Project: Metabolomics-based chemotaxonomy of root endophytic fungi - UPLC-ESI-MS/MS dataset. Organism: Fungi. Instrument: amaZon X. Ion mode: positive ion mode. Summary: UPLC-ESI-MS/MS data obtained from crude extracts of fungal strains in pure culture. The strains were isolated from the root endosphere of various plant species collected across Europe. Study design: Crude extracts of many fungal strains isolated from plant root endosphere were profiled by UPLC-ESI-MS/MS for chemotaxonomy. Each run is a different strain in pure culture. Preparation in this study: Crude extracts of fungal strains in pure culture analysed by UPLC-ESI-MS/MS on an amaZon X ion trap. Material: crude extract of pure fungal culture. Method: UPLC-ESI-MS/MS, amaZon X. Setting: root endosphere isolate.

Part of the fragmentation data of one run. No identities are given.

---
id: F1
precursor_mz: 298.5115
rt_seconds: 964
mz: [111.1151, 130.1692, 135.1552, 141.0532, 147.1153, 165.1165, 187.0673, 199.9696, 218.0092, 223.2719, 242.3029, 250.8089, 252.2092, 253.0658, 254.9253, 255.2169, 256.1581, 267.1470, 279.7512, 280.1005, 280.9904, 293.0220]
rel: [21, 23, 20, 28, 25, 38, 55, 30, 19, 31, 16, 36, 22, 100, 38, 22, 22, 16, 29, 58, 54, 36]

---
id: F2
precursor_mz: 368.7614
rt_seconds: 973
mz: [324.3054, 325.2991]
rel: [100, 14]

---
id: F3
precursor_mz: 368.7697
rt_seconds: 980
mz: [147.0615, 312.2407, 324.3369, 325.2674, 351.2314]
rel: [5, 4, 100, 9, 4]

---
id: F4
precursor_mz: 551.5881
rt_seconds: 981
mz: [245.1655, 287.0508, 298.3376, 311.1930, 380.1511, 425.1518, 452.1084, 465.1644, 483.2989, 485.4160, 491.2550, 493.2968, 495.8468, 506.1487, 507.2727, 531.3239, 532.3025, 533.2844, 534.1436, 534.5046, 535.2616, 549.4042]
rel: [5, 6, 100, 6, 5, 18, 7, 11, 8, 17, 5, 7, 5, 6, 22, 7, 6, 6, 7, 9, 18, 11]

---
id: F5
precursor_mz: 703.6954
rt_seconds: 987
mz: [263.1198, 327.0775, 350.1553, 419.1321, 420.1414, 481.2668, 503.2356, 519.2098, 569.3394, 570.3055, 571.3555, 577.2609, 603.1468, 629.1569, 630.1078, 641.4010, 643.3060, 659.3456, 685.4678, 694.4282, 701.3332, 701.6678]
rel: [32, 8, 10, 95, 16, 8, 18, 9, 100, 37, 8, 16, 10, 21, 15, 10, 8, 15, 12, 11, 24, 9]

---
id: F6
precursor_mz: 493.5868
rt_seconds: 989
mz: [265.2361, 269.1031, 270.1995, 283.0110, 353.2749, 377.1666, 381.2101, 382.2183, 419.1987, 439.1253, 447.1181, 447.2763, 448.1460, 449.2665, 450.3533, 472.2754, 472.5274, 472.7477, 474.3052, 475.3387, 476.3326, 477.3163]
rel: [26, 26, 12, 17, 15, 16, 100, 20, 22, 22, 31, 20, 14, 39, 16, 18, 15, 15, 19, 29, 16, 13]

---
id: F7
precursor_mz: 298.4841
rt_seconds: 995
mz: [107.1464, 128.1156, 151.0525, 184.0844, 186.9603, 195.0217, 213.9282, 224.0533, 236.0228, 237.0846, 243.2720, 245.1784, 252.0219, 253.1374, 262.1157, 278.9996, 279.1796, 279.7122, 280.0276, 280.2040, 295.1465]
rel: [57, 52, 47, 55, 39, 96, 97, 34, 71, 100, 35, 46, 23, 70, 47, 31, 87, 94, 65, 55, 23]

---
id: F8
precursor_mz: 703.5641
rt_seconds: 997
mz: [311.1339, 335.1202, 350.1374, 419.0845, 461.4084, 477.2785, 503.2430, 504.2552, 519.3763, 529.1952, 535.2030, 569.3267, 573.2783, 575.4363, 577.3889, 629.3445, 645.3870, 665.2742, 685.3910, 685.6676, 687.4073, 701.4132]
rel: [17, 26, 19, 21, 22, 34, 52, 36, 20, 19, 19, 31, 22, 21, 37, 26, 31, 19, 26, 17, 18, 100]

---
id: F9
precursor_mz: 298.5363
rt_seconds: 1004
mz: [142.0846, 147.0531, 171.1781, 177.0533, 180.0295, 184.9980, 196.1155, 199.0218, 201.0534, 217.2404, 229.9906, 235.1467, 237.8987, 250.8970, 252.1787, 252.8257, 253.0480, 268.2693, 274.8029, 279.0942, 280.0981, 280.9526]
rel: [84, 25, 36, 59, 50, 40, 33, 46, 30, 31, 53, 53, 72, 37, 26, 40, 35, 65, 60, 68, 55, 100]

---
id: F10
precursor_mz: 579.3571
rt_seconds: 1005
mz: [265.1630, 295.2465, 297.0125, 342.2346, 347.1841, 352.1354, 377.3015, 419.2333, 439.1494, 469.2894, 515.2400, 517.3726, 518.1956, 519.2765, 521.1776, 535.2743, 536.3129, 560.2833, 560.5018, 561.1513, 575.3655, 577.4659]
rel: [5, 5, 9, 10, 6, 8, 6, 5, 6, 10, 7, 6, 7, 9, 6, 9, 7, 8, 6, 10, 25, 100]

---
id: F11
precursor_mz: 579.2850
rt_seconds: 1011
mz: [239.0802, 265.2014, 297.1848, 320.2204, 331.1371, 341.3827, 405.1196, 443.2862, 447.3165, 503.3720, 521.3743, 531.4014, 535.2220, 537.2259, 543.3000, 545.3623, 560.1033, 560.3077, 561.2832, 562.3221, 563.3226, 577.3266]
rel: [13, 8, 33, 8, 12, 8, 8, 10, 8, 8, 7, 9, 9, 8, 7, 9, 7, 9, 15, 13, 8, 100]

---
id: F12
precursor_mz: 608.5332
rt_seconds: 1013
mz: [227.1940, 327.1632, 355.0234, 463.1059, 495.1830, 519.3736, 547.2804, 547.5486, 549.2632, 550.3870, 551.2633, 552.3265, 561.8610, 562.0657, 562.4138, 582.7424, 589.0610, 591.2781, 603.3211, 604.2612, 605.3035, 606.4791]
rel: [12, 13, 56, 10, 13, 20, 13, 12, 13, 10, 22, 11, 9, 19, 10, 11, 13, 15, 19, 10, 15, 100]

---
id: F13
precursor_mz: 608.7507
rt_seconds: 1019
mz: [268.9608, 283.2114, 285.0676, 355.0289, 391.1779, 463.2454, 467.3115, 477.3500, 491.3494, 519.3165, 522.8973, 533.3661, 547.1088, 547.3893, 551.2557, 562.2415, 565.3868, 589.3896, 590.2285, 591.2745, 591.5837, 593.2825]
rel: [9, 12, 16, 100, 8, 18, 17, 13, 11, 9, 9, 10, 6, 41, 38, 8, 8, 11, 7, 9, 10, 8]

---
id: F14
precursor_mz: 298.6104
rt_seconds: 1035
mz: [139.9635, 147.9594, 177.0534, 180.0983, 184.1782, 188.1467, 188.8969, 194.9911, 219.1863, 234.0220, 252.8146, 254.7425, 254.9670, 255.2227, 270.1816, 273.8345, 274.9594, 279.1436, 279.7590, 280.0828, 281.0627, 281.3314]
rel: [35, 66, 23, 95, 47, 42, 25, 26, 32, 29, 100, 27, 25, 77, 90, 34, 19, 55, 27, 90, 31, 37]

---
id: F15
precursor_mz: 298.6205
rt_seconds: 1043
mz: [135.0210, 163.1468, 167.0533, 174.8971, 180.1140, 185.1465, 199.0848, 209.1472, 223.1155, 229.0182, 240.1244, 241.0530, 252.7986, 253.1182, 256.1174, 268.2713, 273.9707, 279.3367, 280.0051, 280.1842, 282.0522]
rel: [18, 30, 45, 18, 19, 15, 14, 19, 20, 23, 37, 14, 34, 56, 23, 18, 21, 24, 100, 25, 14]

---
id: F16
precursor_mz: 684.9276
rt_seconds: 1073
mz: [429.0524, 648.5841, 666.6494, 667.6125, 668.6270]
rel: [12, 9, 100, 44, 9]

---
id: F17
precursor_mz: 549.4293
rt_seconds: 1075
mz: [237.1076, 243.0844, 257.2047, 287.3029, 293.3063, 385.3041, 494.8391, 502.8047, 506.6956, 508.6924, 509.1191, 513.4612, 514.1645, 522.1157, 528.8502, 529.5812, 530.0168, 530.5637, 531.1259, 532.0444, 540.5555, 547.5496]
rel: [67, 48, 61, 41, 58, 45, 58, 52, 97, 65, 41, 71, 51, 41, 61, 41, 52, 49, 100, 59, 52, 54]

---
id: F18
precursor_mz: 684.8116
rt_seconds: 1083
mz: [429.0205, 630.6238, 648.6079, 666.6299, 667.5635, 668.6044]
rel: [8, 5, 9, 100, 39, 11]

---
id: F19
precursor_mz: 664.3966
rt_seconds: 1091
mz: [523.4784, 524.4272, 551.2672, 552.2823, 607.3268, 608.3094, 647.3329, 662.3404]
rel: [100, 39, 6, 4, 10, 4, 4, 5]

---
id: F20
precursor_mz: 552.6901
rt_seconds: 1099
mz: [361.8734, 362.8691, 455.2378, 471.6536, 474.1098, 490.4317, 491.0063, 491.8869, 492.2093, 492.4323, 492.8665, 493.4260, 494.1319, 494.5515, 495.1983, 496.3567, 507.1299, 522.4412, 522.8032, 523.4311, 523.8271, 552.6929]
rel: [100, 13, 7, 15, 9, 6, 12, 9, 8, 7, 10, 6, 6, 11, 6, 9, 8, 7, 7, 18, 17, 25]

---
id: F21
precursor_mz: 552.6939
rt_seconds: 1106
mz: [359.9279, 361.8933, 362.8720, 471.6591, 472.7271, 473.3340, 473.8233, 474.2380, 490.4751, 491.0740, 491.5120, 492.1035, 492.3731, 492.6754, 493.0627, 493.4294, 494.0320, 521.2573, 523.4047, 523.6675, 524.1632, 550.7089]
rel: [22, 100, 9, 11, 9, 7, 7, 8, 9, 15, 20, 18, 14, 12, 11, 7, 8, 7, 18, 12, 7, 7]

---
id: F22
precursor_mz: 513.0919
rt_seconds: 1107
mz: [474.0326, 476.1163, 484.6711, 485.4859, 485.9253, 486.5281, 487.2853, 489.7951, 490.7581, 491.1627, 491.9234, 492.1986, 493.2841, 494.2245, 494.6573, 495.7215, 496.7214, 499.0353, 503.8176, 504.5066, 505.4642, 507.7996]
rel: [49, 40, 45, 54, 91, 68, 47, 41, 44, 57, 58, 71, 44, 50, 100, 73, 55, 41, 46, 48, 50, 46]

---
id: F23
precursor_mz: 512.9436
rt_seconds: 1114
mz: [455.2399, 466.6971, 471.7616, 472.4915, 473.7254, 474.1763, 484.7090, 485.5899, 489.6875, 490.1573, 490.7303, 491.4699, 491.8585, 492.2892, 493.0101, 493.5748, 494.2756, 494.7103, 495.8599, 496.3280, 503.7070, 504.3426]
rel: [67, 60, 50, 63, 44, 52, 56, 62, 46, 58, 100, 82, 78, 95, 55, 65, 51, 70, 61, 48, 44, 46]

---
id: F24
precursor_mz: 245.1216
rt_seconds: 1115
mz: [120.1490, 161.1772, 172.9577, 173.9495, 174.9031, 175.8039, 187.0177, 200.9362, 215.1294, 217.0834, 221.9135]
rel: [6, 7, 100, 11, 7, 4, 6, 8, 10, 4, 6]

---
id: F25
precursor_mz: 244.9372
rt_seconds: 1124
mz: [120.1538, 134.9601, 172.9726, 187.0501, 201.9949, 214.9945, 217.1349, 221.9228]
rel: [13, 6, 100, 13, 5, 5, 9, 6]

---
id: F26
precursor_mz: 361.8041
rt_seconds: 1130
mz: [172.0074, 199.9485, 200.9594, 217.9073, 218.7834, 221.2612, 261.3033, 261.9900, 286.9155, 287.9629, 288.1148, 289.8841, 317.8908, 318.9048, 322.0547, 335.8282, 339.9525, 351.3347, 352.8035, 354.6822, 359.2440, 359.7787]
rel: [26, 67, 17, 13, 31, 18, 22, 88, 34, 24, 11, 100, 18, 13, 17, 29, 24, 11, 11, 27, 11, 45]

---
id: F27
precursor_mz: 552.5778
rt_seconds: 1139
mz: [199.9803, 289.7718, 361.8769, 362.8374, 472.6936, 475.1179, 475.3730, 491.0527, 491.4610, 492.1756, 492.8737, 493.5094, 494.3156, 495.0675, 496.8043, 497.8959, 522.7169, 523.3009, 523.7120, 524.4929, 535.3495, 550.7264]
rel: [9, 10, 100, 12, 11, 9, 14, 11, 20, 27, 16, 10, 18, 25, 11, 11, 9, 14, 21, 10, 10, 9]

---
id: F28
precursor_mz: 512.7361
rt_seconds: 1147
mz: [423.4908, 471.7108, 485.8125, 486.3086, 486.5960, 487.6770, 490.8502, 491.7288, 492.1329, 492.5932, 492.9736, 493.2371, 494.1760, 494.9689, 496.2525, 497.1053, 502.9061, 503.1369, 505.8591, 506.2397, 508.5007, 511.1016]
rel: [49, 59, 100, 80, 51, 46, 61, 66, 58, 49, 98, 50, 44, 100, 47, 48, 64, 55, 46, 55, 44, 45]

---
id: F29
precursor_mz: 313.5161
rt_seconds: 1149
mz: [105.0526, 137.1183, 164.9595, 171.0522, 173.0843, 195.1157, 227.1932, 237.1781, 239.0887, 257.1945, 258.2404, 267.9275, 294.2719, 295.1804, 295.3055, 296.9273, 297.2134, 309.0842]
rel: [9, 84, 70, 10, 30, 48, 28, 79, 100, 51, 67, 13, 27, 60, 13, 13, 25, 36]

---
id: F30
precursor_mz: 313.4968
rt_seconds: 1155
mz: [103.1091, 109.1398, 117.0533, 119.0526, 135.1154, 137.1160, 158.9592, 201.2094, 227.1469, 239.0218, 239.2155, 251.7388, 257.1994, 263.1783, 267.1782, 289.8034, 295.7409, 297.0844]
rel: [38, 82, 23, 16, 19, 21, 22, 24, 39, 5, 5, 5, 100, 11, 35, 19, 11, 22]

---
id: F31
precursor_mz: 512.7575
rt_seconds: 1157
mz: [368.8347, 398.4603, 423.3969, 472.7733, 485.3012, 486.1231, 486.2752, 490.0307, 490.8526, 491.0838, 491.4478, 492.1729, 492.5842, 493.2316, 494.5998, 495.2328, 496.8787, 498.0751, 499.5041, 503.9112, 509.9141, 510.3677]
rel: [23, 24, 37, 34, 28, 22, 22, 20, 20, 26, 26, 52, 40, 25, 100, 23, 37, 20, 19, 18, 23, 21]

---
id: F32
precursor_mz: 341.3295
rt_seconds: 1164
mz: [123.1474, 137.1131, 163.1757, 167.2090, 181.2074, 221.2046, 228.9901, 244.0826, 265.2094, 280.8960, 285.3196, 295.8658, 299.8642, 315.9593, 322.0261, 322.3681, 322.9247, 327.0203, 339.0110, 339.2808]
rel: [22, 10, 14, 100, 13, 5, 13, 15, 23, 14, 37, 65, 15, 16, 29, 36, 6, 13, 21, 18]

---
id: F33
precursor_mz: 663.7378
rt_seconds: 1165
mz: [495.1815, 496.2278, 551.2280, 552.2794, 553.3427, 607.3281, 608.3227, 609.2034, 636.9918]
rel: [6, 8, 64, 24, 6, 100, 41, 11, 4]
